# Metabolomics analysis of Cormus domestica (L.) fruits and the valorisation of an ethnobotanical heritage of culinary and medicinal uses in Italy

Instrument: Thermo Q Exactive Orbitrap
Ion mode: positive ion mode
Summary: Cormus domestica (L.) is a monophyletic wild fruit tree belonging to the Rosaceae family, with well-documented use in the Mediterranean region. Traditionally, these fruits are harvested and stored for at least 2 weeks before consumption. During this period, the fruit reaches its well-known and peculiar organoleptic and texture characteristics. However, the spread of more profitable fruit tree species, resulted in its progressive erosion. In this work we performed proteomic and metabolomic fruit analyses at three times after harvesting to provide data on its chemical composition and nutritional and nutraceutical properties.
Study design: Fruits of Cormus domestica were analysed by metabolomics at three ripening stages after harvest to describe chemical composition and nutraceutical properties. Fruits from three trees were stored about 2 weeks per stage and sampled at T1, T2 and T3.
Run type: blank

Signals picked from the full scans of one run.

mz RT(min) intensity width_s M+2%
174.131 0.02 2.2e6 259 -
257.211 0.02 2.8e5 24 -
148.039 0.03 8.5e5 184 -
164.034 0.03 6.3e5 30 -
135.080 0.03 5.3e5 311 -
170.981 0.03 3.0e5 23 -
99.044 0.03 2.2e6 202 -
101.060 0.03 2.0e6 268 -
87.044 0.03 1.3e6 203 -
145.049 0.03 8.7e5 199 -
275.258 0.03 5.4e5 240 -
371.101 0.03 4.9e5 152 -
197.117 0.03 2.7e5 24 -
267.268 0.04 4.6e5 29 -
139.039 0.08 1.5e6 18 -
141.002 0.08 2.9e5 25 -
211.133 0.08 2.9e5 6 -
269.247 0.08 8.2e5 131 -
239.236 0.08 7.5e5 29 -
369.351 0.08 6.0e5 25 -
171.996 0.08 3.8e5 33 -
355.284 0.08 3.4e5 34 -
338.341 0.09 1.5e6 56 -
148.975 0.09 1.5e6 6 -
299.258 0.09 1.4e6 51 -
137.059 0.09 1.2e6 311 -
271.226 0.09 1.2e6 110 -
153.127 0.09 9.9e5 240 -
281.247 0.09 9.5e5 131 -
190.126 0.09 5.4e5 181 -
259.190 0.09 4.7e5 20 -
168.013 0.09 3.1e5 23 -
327.289 0.09 3.0e5 23 -
383.330 0.09 2.9e5 12 -
341.304 0.09 2.8e5 2 -
153.054 0.09 1.6e6 25 -
123.044 0.09 1.5e6 233 -
117.054 0.09 1.5e6 193 -
85.065 0.09 5.9e5 218 -
155.143 0.09 3.4e5 233 -
251.164 0.09 3.3e5 155 -
200.201 0.09 2.9e5 24 -
151.096 0.11 1.4e6 235 -
131.950 0.16 5.8e5 245 -
297.279 0.16 3.3e5 79 -
160.013 0.17 4.3e5 212 -
167.971 0.19 1.7e6 30 -
148.976 0.22 1.4e6 5 -
186.012 0.24 2.9e5 25 -
111.044 0.24 1.2e6 310 -
151.075 0.24 6.4e5 259 -
243.195 0.24 3.1e5 20 -
196.154 0.25 5.2e5 25 -
148.975 0.25 1.5e6 2 -
169.097 0.26 3.8e5 433 -
161.010 0.28 3.7e5 23 -
148.976 0.35 1.5e6 6 -
136.953 0.38 2.3e6 5 -
122.974 0.38 1.7e6 25 -
139.039 0.38 1.3e6 7 -
178.963 0.38 1.2e6 5 -
155.070 0.38 6.4e5 229 -
192.979 0.38 3.9e5 3 -
154.955 0.38 3.4e5 15 -
161.969 0.38 2.0e6 175 -
163.965 0.38 7.9e5 173 -
146.937 0.38 3.6e5 4 -
100.932 0.38 2.9e5 18 -
125.002 0.39 2.2e6 2 -
158.003 0.39 1.9e6 2 -
198.985 0.39 1.6e6 3 -
106.992 0.39 1.3e6 3 -
130.008 0.39 7.5e5 2 -
195.026 0.39 5.8e5 2 -
203.016 0.39 5.4e5 2 -
120.023 0.39 5.4e5 1 -
148.018 0.39 4.7e5 2 -
189.000 0.39 4.1e5 2 -
176.013 0.39 4.0e5 2 -
140.961 0.39 3.9e5 3 -
190.029 0.39 3.4e5 1 -
152.997 0.40 1.9e6 3 -
131.961 0.40 5.7e5 3 -
107.028 0.40 4.5e5 1 -
162.034 0.40 3.8e5 1 -
149.972 0.40 7.4e5 3 -
162.007 0.40 6.1e5 1 -
186.958 0.40 4.8e5 3 -
163.987 0.40 4.3e5 3 -
208.954 0.40 3.9e5 1 -
135.956 0.40 3.5e5 3 -
190.979 0.40 3.0e5 11 -
101.008 0.41 1.9e6 2 -
160.960 0.41 1.9e6 4 68
155.029 0.41 1.8e6 2 -
171.991 0.41 1.6e6 2 -
137.029 0.41 1.5e6 2 -
214.928 0.41 1.5e6 2 -
180.901 0.41 1.5e6 2 -
167.022 0.41 1.4e6 2 -
